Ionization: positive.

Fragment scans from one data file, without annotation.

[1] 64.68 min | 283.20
268.2000:23 269.1617:97 270.1767:20 283.2000:100
